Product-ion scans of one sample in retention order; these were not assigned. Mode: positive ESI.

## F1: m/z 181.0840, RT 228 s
strong (>30%): 181.0828
medium (5-30%): 96.0763 105.0204 107.0469 123.1114 137.0695 159.9612

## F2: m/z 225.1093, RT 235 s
strong (>30%): 95.0812 107.0487 109.0668 111.1169 113.0996 156.9716 161.1275 163.0746 184.1080 189.0999 207.0749 207.1315 209.1250 209.1530

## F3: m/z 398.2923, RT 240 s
strong (>30%): 254.1745 396.2751 398.2884
medium (5-30%): 101.0255 111.0789 114.0915 116.0707 149.0426 149.0634 154.1043 169.0406 181.0831 195.0698 195.0910 209.1180 210.1406 211.0888 211.1104 225.0652 233.1039 268.1897 275.1964 284.1847 293.1024 293.1535 293.2174 361.2027 396.1998

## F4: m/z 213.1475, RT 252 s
strong (>30%): 150.0620 195.1346
medium (5-30%): 95.0674 105.0352 108.0610 109.1060 111.0442 120.0883 133.0894 135.0786 149.0917 149.1239 155.0208 155.0970 159.1205 178.1266 194.1623

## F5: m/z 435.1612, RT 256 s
strong (>30%): 227.1261 245.1366 415.2305 435.1617
medium (5-30%): 97.1017 125.0912 171.0980 175.1116 189.1117 228.1284 233.0702 235.1298 246.1434 261.0956 261.1061 261.1361 377.1545 397.2094 397.2257 398.2289 416.2292 433.2162 433.2570
weak (<5%): 190.1160 211.1384 236.1431 247.1479 318.1902

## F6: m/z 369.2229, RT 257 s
strong (>30%): 195.0989 367.2141 369.2267
medium (5-30%): 126.0903 135.0840 137.1010 153.0538 167.1012 179.0829 183.1144 196.1044 199.1413 206.1293 207.0907 209.1261 211.0964 222.1172 234.0564 234.1238 235.1144 251.0853 251.1210 252.1293 295.1348 307.1456 333.2107 367.1282
weak (<5%): 167.0658

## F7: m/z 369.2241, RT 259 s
strong (>30%): 195.0988 369.2246
medium (5-30%): 152.0849 181.0849 209.1117 211.0928 234.1229 251.1240 307.1490 325.1916 367.2050
weak (<5%): 105.0716 167.0733 175.1132 196.0813 197.0738 199.1759 252.1260 269.1414 291.1932 293.2121 307.1143 309.1666 309.2090 332.1927 333.1978 351.1923 367.1441

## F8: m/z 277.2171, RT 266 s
strong (>30%): 93.0744 119.0854 121.1098 122.0944 127.0687 131.0489 134.1039 149.1262 156.1600 165.0635 173.1295 177.1624 180.9539 184.1254 185.1443 189.1748 197.0923 202.0890 206.0941 216.1003 218.0918 229.0779 231.1781 242.2072 250.1032 252.1151 259.1860 275.1707

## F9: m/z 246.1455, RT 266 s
strong (>30%): 246.1472
medium (5-30%): 95.0895 107.0436 107.0867 109.1002 123.0322 124.0967 126.0963 131.0162 131.0568 148.9327 151.1205 173.0835 177.1280 199.1820 202.1033 203.0345 209.1154 211.0724 211.1433 229.1479 235.0866
weak (<5%): 115.0575

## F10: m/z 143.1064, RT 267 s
strong (>30%): 143.1044
medium (5-30%): 117.9644
weak (<5%): 114.0616

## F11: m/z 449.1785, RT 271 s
strong (>30%): 449.1768
medium (5-30%): 227.1238 245.1325 259.1547 333.0881 429.2366 447.2387
weak (<5%): 82.0803 93.0751 97.1057 139.1214 145.1364 165.0137 165.0460 193.1207 211.0092 215.1686 233.0814 245.0739 253.1336 261.1027 293.2038 311.1746 327.0943 423.3250 432.3163 433.2202 447.1701

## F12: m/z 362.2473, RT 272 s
strong (>30%): 163.0741 211.1267 216.1361 293.2127
medium (5-30%): 105.0241 107.0854 125.0918 129.0685 151.1111 153.1235 155.1046 159.1125 161.1084 175.1028 177.0925 189.1052 191.1447 196.1068 203.1689 215.1259 221.1083 229.1347 230.0837 275.1962 289.1665 290.2045 360.2185 360.2658

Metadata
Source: Homo sapiens
Mass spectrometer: maXis
Clinical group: deceased
Extract: 80% methanol
Treatment: decomposition of donor body outdoors
Method: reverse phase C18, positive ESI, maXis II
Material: skin swab
Data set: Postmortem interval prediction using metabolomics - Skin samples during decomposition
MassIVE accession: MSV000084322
